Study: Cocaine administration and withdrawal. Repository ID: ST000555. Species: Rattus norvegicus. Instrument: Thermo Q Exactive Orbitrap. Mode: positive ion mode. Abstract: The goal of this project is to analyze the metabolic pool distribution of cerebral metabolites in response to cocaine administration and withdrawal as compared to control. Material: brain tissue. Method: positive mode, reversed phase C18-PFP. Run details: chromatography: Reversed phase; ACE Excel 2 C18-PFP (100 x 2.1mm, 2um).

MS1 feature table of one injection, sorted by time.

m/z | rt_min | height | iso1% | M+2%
350.4 | 2.55 | 4.2e4 | - | -
581.9 | 2.55 | 4.1e4 | - | -
662.5 | 2.55 | 4.0e4 | - | -
437.9 | 2.55 | 4.0e4 | - | -
538.9 | 2.55 | 3.8e4 | - | -
366.2 | 2.55 | 3.7e4 | - | -
558.7 | 2.55 | 3.4e4 | - | -
277.3 | 2.55 | 3.3e4 | - | -
560.9 | 2.56 | 9.3e4 | 34 | -
601.8 | 2.56 | 9.0e4 | 33 | -
758.2 | 2.56 | 7.4e4 | - | -
774.6 | 2.56 | 6.8e4 | - | -
351.1 | 2.56 | 5.4e4 | - | -
584.9 | 2.56 | 5.4e4 | - | -
741.9 | 2.56 | 5.0e4 | - | -
516.8 | 2.56 | 4.6e4 | - | -
406.0 | 2.56 | 4.3e4 | - | -
404.4 | 2.56 | 3.7e4 | - | -
612.4 | 2.56 | 3.5e4 | - | -
582.3 | 2.56 | 3.5e4 | - | -
580.1 | 2.56 | 3.2e4 | - | -
444.7 | 2.56 | 1.5e5 | 27 | -
274.0 | 2.56 | 1.4e5 | 17 | -
724.1 | 2.56 | 1.3e5 | - | -
110.2 | 2.56 | 1.2e5 | - | -
385.6 | 2.56 | 1.2e5 | - | -
315.9 | 2.56 | 1.1e5 | 28 | -
535.9 | 2.56 | 1.0e5 | 33 | -
373.2 | 2.56 | 9.2e4 | - | -
385.0 | 2.56 | 9.1e4 | - | -
576.9 | 2.56 | 8.9e4 | 61 | 27
302.0 | 2.56 | 8.9e4 | - | -
590.9 | 2.56 | 8.3e4 | 48 | -
593.0 | 2.56 | 7.1e4 | 62 | -
648.2 | 2.56 | 6.0e4 | 62 | -
623.1 | 2.56 | 5.7e4 | - | -
245.1 | 2.56 | 5.6e4 | - | -
796.9 | 2.56 | 5.2e4 | - | -
600.6 | 2.56 | 4.4e4 | - | -
587.3 | 2.56 | 4.3e4 | - | -
842.6 | 2.56 | 3.8e4 | - | -
656.5 | 2.56 | 3.8e4 | - | -
405.2 | 2.56 | 3.6e4 | - | -
610.8 | 2.56 | 3.6e4 | - | -
560.0 | 2.56 | 3.4e4 | - | -
728.1 | 2.56 | 3.4e4 | - | -
632.4 | 2.56 | 3.3e4 | - | -
685.0 | 2.56 | 3.1e4 | - | -
606.0 | 2.57 | 9.9e4 | 59 | -
723.8 | 2.57 | 6.9e4 | - | -
803.6 | 2.57 | 6.1e4 | - | -
663.6 | 2.57 | 5.2e4 | 51 | -
483.1 | 2.57 | 5.1e4 | 22 | -
675.8 | 2.57 | 5.0e4 | - | -
605.1 | 2.57 | 4.5e4 | - | -
393.2 | 2.57 | 4.2e4 | - | -
630.8 | 2.57 | 4.2e4 | - | -
634.2 | 2.57 | 4.1e4 | - | -
652.2 | 2.57 | 4.1e4 | - | -
384.2 | 2.57 | 3.6e4 | - | -
722.5 | 2.57 | 3.4e4 | - | -
616.8 | 2.57 | 3.2e4 | - | -
442.7 | 2.57 | 3.1e4 | - | -
778.7 | 2.58 | 5.3e4 | - | -
400.7 | 2.58 | 4.5e4 | - | -
667.0 | 2.58 | 4.2e4 | - | -
444.0 | 2.58 | 3.8e4 | - | -
287.1 | 2.58 | 3.2e4 | - | -
217.1 | 2.58 | 1.1e5 | - | -
545.5 | 2.58 | 7.1e4 | - | -
778.3 | 2.58 | 5.9e4 | 26 | -
629.1 | 2.58 | 4.3e4 | - | -
768.6 | 2.58 | 3.7e4 | - | -
341.4 | 2.59 | 5.3e4 | - | -
291.2 | 2.59 | 4.6e4 | - | -
318.2 | 2.59 | 4.5e4 | - | -
144.3 | 2.59 | 4.1e4 | - | -
218.1 | 2.59 | 4.1e4 | - | -
319.2 | 2.59 | 3.7e4 | - | -
777.2 | 2.59 | 3.7e4 | - | -
299.5 | 2.59 | 3.2e4 | - | -
512.5 | 2.59 | 3.2e4 | - | -
531.7 | 2.59 | 1.1e5 | - | -
399.0 | 2.59 | 1.1e5 | - | -
908.5 | 2.59 | 6.7e4 | 23 | -
481.0 | 2.59 | 5.5e4 | - | -
91.2 | 2.59 | 5.1e4 | - | -
305.3 | 2.59 | 4.5e4 | - | -
501.0 | 2.59 | 3.1e4 | - | -
195.1 | 2.60 | 1.0e5 | - | -
481.3 | 2.60 | 5.7e4 | - | -
707.6 | 2.60 | 4.9e4 | - | -
720.8 | 2.60 | 4.0e4 | 67 | -
432.6 | 2.60 | 3.4e4 | - | -
947.4 | 2.61 | 1.4e5 | - | -
740.2 | 2.61 | 4.6e4 | 44 | -
158.2 | 2.61 | 3.5e4 | - | -
523.9 | 2.62 | 6.1e4 | - | -
764.0 | 2.62 | 5.4e4 | - | -
509.9 | 2.62 | 3.9e4 | - | -
242.3 | 2.62 | 3.2e4 | - | -
955.9 | 2.62 | 3.1e4 | - | -
755.5 | 2.62 | 1.4e5 | - | -
413.9 | 2.62 | 1.2e5 | - | -
712.3 | 2.62 | 6.6e4 | - | -
717.3 | 2.62 | 6.0e4 | - | -
486.2 | 2.62 | 4.4e4 | - | -
816.8 | 2.62 | 4.2e4 | - | -
607.5 | 2.62 | 4.0e4 | - | -
706.6 | 2.62 | 3.5e4 | - | -
228.2 | 2.62 | 3.4e4 | - | -
558.5 | 2.62 | 3.1e4 | - | -
453.8 | 2.63 | 1.4e5 | - | -
311.3 | 2.63 | 5.7e4 | - | -
333.2 | 2.63 | 4.2e4 | - | -
403.9 | 2.63 | 3.8e4 | - | -
485.4 | 2.63 | 3.3e4 | - | -
424.3 | 2.63 | 3.2e4 | - | -
908.0 | 2.63 | 3.1e4 | - | -
600.1 | 2.64 | 5.6e4 | - | -
327.3 | 2.64 | 4.2e4 | 35 | -
295.2 | 2.64 | 1.1e5 | 27 | -
569.7 | 2.64 | 9.5e4 | - | -
775.4 | 2.64 | 6.7e4 | - | -
514.8 | 2.64 | 5.6e4 | - | -
520.4 | 2.64 | 4.7e4 | - | -
911.4 | 2.64 | 4.6e4 | - | -
720.4 | 2.65 | 1.2e5 | 29 | -
966.3 | 2.65 | 1.1e5 | 34 | -
900.0 | 2.65 | 1.0e5 | - | -
691.7 | 2.65 | 7.5e4 | 38 | -
209.1 | 2.65 | 5.5e4 | - | -
162.1 | 2.65 | 5.4e4 | - | -
526.2 | 2.65 | 4.8e4 | - | -
872.3 | 2.65 | 4.0e4 | - | -
124.2 | 2.65 | 3.3e4 | - | -
707.4 | 2.65 | 3.1e4 | - | -
127.2 | 2.66 | 6.1e4 | - | -
199.1 | 2.66 | 5.5e4 | - | -
601.0 | 2.66 | 4.9e4 | - | -
148.2 | 2.66 | 4.2e4 | - | -
182.1 | 2.66 | 4.0e4 | - | -
911.1 | 2.66 | 3.8e4 | - | -
174.2 | 2.66 | 3.6e4 | - | -
97.9 | 2.66 | 3.3e4 | - | -
375.1 | 2.66 | 1.3e5 | - | -
784.7 | 2.66 | 9.5e4 | - | -
279.2 | 2.66 | 4.3e4 | - | -
700.5 | 2.66 | 4.2e4 | - | -
583.9 | 2.66 | 3.8e4 | - | -
351.3 | 2.66 | 3.3e4 | - | -
553.0 | 2.66 | 3.1e4 | - | -
95.8 | 2.67 | 9.9e4 | - | -
765.4 | 2.67 | 6.2e4 | - | -
834.9 | 2.67 | 5.4e4 | - | -
836.3 | 2.67 | 5.2e4 | - | -
757.6 | 2.67 | 4.6e4 | 68 | -
529.8 | 2.67 | 3.9e4 | - | -
903.8 | 2.67 | 3.8e4 | - | -
650.5 | 2.67 | 3.7e4 | - | -
766.1 | 2.67 | 3.5e4 | - | -
757.2 | 2.68 | 6.5e4 | - | -
502.3 | 2.68 | 6.5e4 | 50 | -
403.2 | 2.68 | 4.5e4 | - | -
852.4 | 2.68 | 3.7e4 | - | -
273.2 | 2.68 | 3.1e4 | - | -
488.6 | 2.68 | 1.2e5 | - | -
651.2 | 2.68 | 7.6e4 | 44 | -
212.2 | 2.68 | 5.8e4 | - | -
262.1 | 2.68 | 5.5e4 | - | -
381.2 | 2.68 | 3.6e4 | - | -
210.0 | 2.68 | 3.1e4 | - | -
834.4 | 2.69 | 5.7e4 | - | -
709.3 | 2.69 | 4.9e4 | - | -
451.2 | 2.69 | 4.5e4 | - | -
449.9 | 2.69 | 3.7e4 | - | -
89.3 | 2.69 | 3.5e4 | - | -
539.5 | 2.70 | 4.1e4 | - | -
528.9 | 2.70 | 3.8e4 | - | -
430.5 | 2.70 | 3.7e4 | - | -
511.4 | 2.70 | 3.1e4 | - | -
751.3 | 2.70 | 1.2e5 | 22 | -
898.7 | 2.70 | 7.0e4 | - | -
722.6 | 2.70 | 6.4e4 | - | -
644.1 | 2.70 | 6.2e4 | - | -
723.9 | 2.70 | 6.0e4 | - | -
313.1 | 2.70 | 4.4e4 | - | -
779.1 | 2.70 | 4.3e4 | - | -
995.5 | 2.70 | 4.0e4 | - | -
785.4 | 2.70 | 3.8e4 | - | -
384.1 | 2.70 | 3.8e4 | - | -
379.8 | 2.70 | 3.8e4 | - | -
289.1 | 2.70 | 3.8e4 | - | -
820.8 | 2.70 | 3.5e4 | - | -
240.4 | 2.70 | 3.2e4 | - | -
415.3 | 2.70 | 3.1e4 | - | -
348.0 | 2.71 | 7.3e4 | - | -
345.9 | 2.71 | 5.5e4 | - | -
367.3 | 2.71 | 4.8e4 | - | -
718.2 | 2.71 | 4.7e4 | - | -
857.9 | 2.71 | 4.7e4 | - | -
350.2 | 2.71 | 4.5e4 | - | -
849.5 | 2.71 | 4.1e4 | - | -
261.1 | 2.71 | 3.6e4 | - | -
330.1 | 2.71 | 3.5e4 | - | -
350.9 | 2.71 | 1.1e5 | 35 | -
243.1 | 2.71 | 9.1e4 | - | -
156.2 | 2.71 | 8.7e4 | - | -
598.4 | 2.71 | 7.6e4 | - | -
288.7 | 2.71 | 7.5e4 | - | -
347.7 | 2.71 | 7.5e4 | - | -
333.3 | 2.71 | 4.4e4 | - | -
897.6 | 2.71 | 4.1e4 | - | -
299.2 | 2.71 | 3.5e4 | - | -
851.6 | 2.71 | 3.3e4 | - | -
230.0 | 2.71 | 3.1e4 | - | -
932.1 | 2.72 | 6.3e4 | - | -
231.1 | 2.72 | 6.1e4 | - | -
331.1 | 2.72 | 6.1e4 | - | -
369.9 | 2.72 | 4.1e4 | - | -
288.3 | 2.72 | 4.0e4 | - | -
994.5 | 2.72 | 3.9e4 | - | -
349.2 | 2.72 | 3.8e4 | - | -
183.1 | 2.72 | 3.8e4 | - | -
876.7 | 2.72 | 3.5e4 | - | -
938.7 | 2.72 | 3.3e4 | - | -
353.1 | 2.73 | 4.0e4 | - | -
783.6 | 2.73 | 3.8e4 | - | -
680.7 | 2.73 | 3.5e4 | - | -
931.5 | 2.73 | 1.4e5 | - | -
669.5 | 2.73 | 1.2e5 | - | -
560.1 | 2.73 | 8.0e4 | - | -
947.5 | 2.73 | 4.1e4 | 34 | -
873.3 | 2.73 | 4.0e4 | - | -
697.2 | 2.73 | 4.0e4 | - | -
466.3 | 2.73 | 3.9e4 | - | -
721.2 | 2.73 | 3.3e4 | - | -
260.2 | 2.73 | 3.1e4 | - | -
693.1 | 2.74 | 1.3e5 | 32 | -
865.8 | 2.74 | 1.2e5 | 48 | -
170.2 | 2.74 | 8.3e4 | - | -
892.3 | 2.74 | 6.3e4 | 61 | -
895.9 | 2.74 | 5.8e4 | - | -
864.4 | 2.74 | 4.7e4 | - | -
887.8 | 2.74 | 4.1e4 | - | -
691.7 | 2.74 | 3.8e4 | - | -
464.3 | 2.74 | 3.8e4 | - | -
997.9 | 2.74 | 3.6e4 | - | -
690.6 | 2.74 | 3.5e4 | - | -
704.8 | 2.74 | 3.2e4 | - | -
834.8 | 2.74 | 3.2e4 | - | -
688.7 | 2.74 | 3.2e4 | - | -
722.1 | 2.74 | 3.2e4 | - | -
958.9 | 2.74 | 3.2e4 | - | -
902.3 | 2.74 | 3.1e4 | - | -
527.0 | 2.75 | 7.6e4 | - | -
646.3 | 2.75 | 7.5e4 | 58 | -
536.0 | 2.75 | 6.5e4 | 31 | -
667.3 | 2.75 | 6.4e4 | - | -
407.3 | 2.75 | 6.0e4 | 44 | -
748.5 | 2.75 | 5.5e4 | - | -
577.5 | 2.75 | 5.3e4 | - | -
692.3 | 2.75 | 4.7e4 | - | -
882.8 | 2.75 | 4.4e4 | - | -
699.8 | 2.75 | 4.1e4 | 64 | -
696.7 | 2.75 | 3.8e4 | - | -
554.6 | 2.75 | 3.7e4 | - | -
557.6 | 2.75 | 3.5e4 | - | -
702.4 | 2.75 | 3.4e4 | - | -
720.2 | 2.75 | 3.2e4 | - | -
435.2 | 2.75 | 3.1e4 | - | -
716.9 | 2.76 | 9.2e4 | - | -
677.1 | 2.76 | 7.2e4 | 35 | -
837.7 | 2.76 | 6.9e4 | 45 | -
693.4 | 2.76 | 5.7e4 | - | -
684.8 | 2.76 | 4.7e4 | 47 | -
662.0 | 2.76 | 3.9e4 | - | -
845.8 | 2.76 | 3.7e4 | - | -
925.4 | 2.76 | 3.7e4 | - | -
628.6 | 2.76 | 3.6e4 | - | -
724.3 | 2.76 | 3.5e4 | - | -
745.3 | 2.76 | 3.3e4 | - | -
652.4 | 2.76 | 1.2e5 | - | -
495.5 | 2.76 | 8.4e4 | - | -
660.3 | 2.76 | 7.7e4 | - | -
195.1 | 2.76 | 7.6e4 | - | -
815.1 | 2.76 | 7.2e4 | 65 | -
496.2 | 2.76 | 5.9e4 | - | -
543.5 | 2.76 | 5.9e4 | 27 | -
907.2 | 2.76 | 4.8e4 | - | -
679.7 | 2.76 | 4.5e4 | - | -
955.5 | 2.76 | 4.4e4 | - | -
673.9 | 2.76 | 3.2e4 | - | -
712.1 | 2.76 | 3.1e4 | - | -
739.5 | 2.77 | 1.5e5 | - | -
96.2 | 2.77 | 1.2e5 | - | -
495.7 | 2.77 | 9.7e4 | 25 | -
149.1 | 2.77 | 8.7e4 | - | -
618.3 | 2.77 | 8.5e4 | - | -
618.9 | 2.77 | 7.7e4 | - | -
591.5 | 2.77 | 6.7e4 | - | -
841.0 | 2.77 | 6.4e4 | 38 | -
561.4 | 2.77 | 5.2e4 | - | -
334.2 | 2.77 | 5.0e4 | - | -
562.1 | 2.77 | 4.6e4 | - | -
205.1 | 2.77 | 4.3e4 | - | -
792.3 | 2.77 | 4.1e4 | 54 | -
267.3 | 2.77 | 4.0e4 | - | -
904.9 | 2.77 | 3.5e4 | - | -
595.2 | 2.77 | 3.4e4 | - | -
841.6 | 2.77 | 3.4e4 | - | -
95.3 | 2.77 | 3.4e4 | - | -
840.4 | 2.77 | 3.3e4 | - | -
861.5 | 2.77 | 3.3e4 | - | -
238.2 | 2.77 | 1.4e5 | - | -
301.3 | 2.77 | 5.9e4 | - | -
531.4 | 2.77 | 4.8e4 | - | -
240.2 | 2.77 | 4.5e4 | - | -
632.6 | 2.77 | 4.5e4 | - | -
302.3 | 2.77 | 3.8e4 | - | -
323.2 | 2.78 | 7.9e4 | 21 | 18
248.1 | 2.78 | 5.2e4 | - | -
622.6 | 2.78 | 3.2e4 | - | -
627.5 | 2.78 | 3.0e4 | - | -
178.1 | 2.79 | 1.4e5 | - | -
161.1 | 2.79 | 7.5e4 | - | -
179.2 | 2.79 | 3.2e4 | - | -
862.7 | 2.79 | 3.2e4 | - | -
983.1 | 2.79 | 3.0e4 | - | -
742.9 | 2.79 | 1.0e5 | - | -
619.8 | 2.79 | 7.3e4 | 52 | -
525.9 | 2.79 | 6.5e4 | - | -
613.2 | 2.79 | 6.4e4 | - | -
321.3 | 2.79 | 5.4e4 | - | -
928.3 | 2.79 | 4.4e4 | 54 | -
668.9 | 2.79 | 3.9e4 | - | -
719.8 | 2.79 | 3.2e4 | - | -
537.2 | 2.79 | 3.1e4 | - | -
986.5 | 2.80 | 8.5e4 | 37 | -
522.1 | 2.80 | 7.2e4 | - | -
642.9 | 2.80 | 6.9e4 | - | -
804.1 | 2.80 | 6.6e4 | - | -
816.7 | 2.80 | 6.3e4 | - | -
371.2 | 2.80 | 5.3e4 | 32 | -
803.2 | 2.80 | 4.9e4 | - | -
831.7 | 2.80 | 3.4e4 | - | -
612.4 | 2.80 | 3.3e4 | - | -
753.5 | 2.80 | 3.2e4 | - | -
898.3 | 2.80 | 3.1e4 | - | -
655.6 | 2.81 | 1.4e5 | - | -
563.6 | 2.81 | 1.2e5 | 38 | -
751.0 | 2.81 | 6.8e4 | - | -
803.6 | 2.81 | 6.5e4 | - | -
882.9 | 2.81 | 5.5e4 | - | -
212.1 | 2.81 | 5.3e4 | - | -
697.7 | 2.81 | 5.2e4 | - | -
393.2 | 2.81 | 4.9e4 | - | -
818.5 | 2.81 | 4.5e4 | - | -
600.4 | 2.81 | 4.2e4 | - | -
229.1 | 2.81 | 4.0e4 | - | -
451.0 | 2.81 | 3.6e4 | - | -
936.2 | 2.81 | 3.5e4 | - | -
753.0 | 2.81 | 3.5e4 | - | -
665.0 | 2.81 | 3.3e4 | - | -
655.1 | 2.81 | 1.5e5 | - | -
874.2 | 2.81 | 7.1e4 | - | -
762.2 | 2.81 | 5.7e4 | - | -
869.5 | 2.81 | 4.9e4 | - | -
144.3 | 2.81 | 4.3e4 | - | -
454.2 | 2.81 | 4.2e4 | - | -
700.2 | 2.81 | 3.1e4 | - | -
727.3 | 2.82 | 1.2e5 | - | -
492.0 | 2.82 | 1.0e5 | - | -
545.7 | 2.82 | 9.4e4 | 50 | -
727.9 | 2.82 | 8.7e4 | - | -
574.6 | 2.82 | 7.2e4 | - | -
767.9 | 2.82 | 7.0e4 | - | -
340.3 | 2.82 | 6.6e4 | - | -
614.7 | 2.82 | 6.1e4 | - | -
896.8 | 2.82 | 5.4e4 | - | -
257.2 | 2.82 | 4.8e4 | - | -
665.6 | 2.82 | 4.8e4 | - | -
533.0 | 2.82 | 4.5e4 | - | -
430.4 | 2.82 | 4.5e4 | 25 | -
486.3 | 2.82 | 4.0e4 | 44 | -
244.1 | 2.82 | 3.7e4 | - | -
749.7 | 2.82 | 3.6e4 | - | -
861.7 | 2.82 | 3.4e4 | - | -
550.3 | 2.83 | 1.3e5 | - | -
768.6 | 2.83 | 1.2e5 | 50 | -
492.4 | 2.83 | 1.1e5 | - | -
605.4 | 2.83 | 8.0e4 | - | -
882.2 | 2.83 | 7.4e4 | - | -
615.1 | 2.83 | 7.2e4 | - | -
610.3 | 2.83 | 6.8e4 | - | -
872.9 | 2.83 | 6.1e4 | 87 | -
538.6 | 2.83 | 6.0e4 | - | -
791.8 | 2.83 | 5.8e4 | - | -
770.5 | 2.83 | 4.7e4 | - | -
904.0 | 2.83 | 3.7e4 | - | -
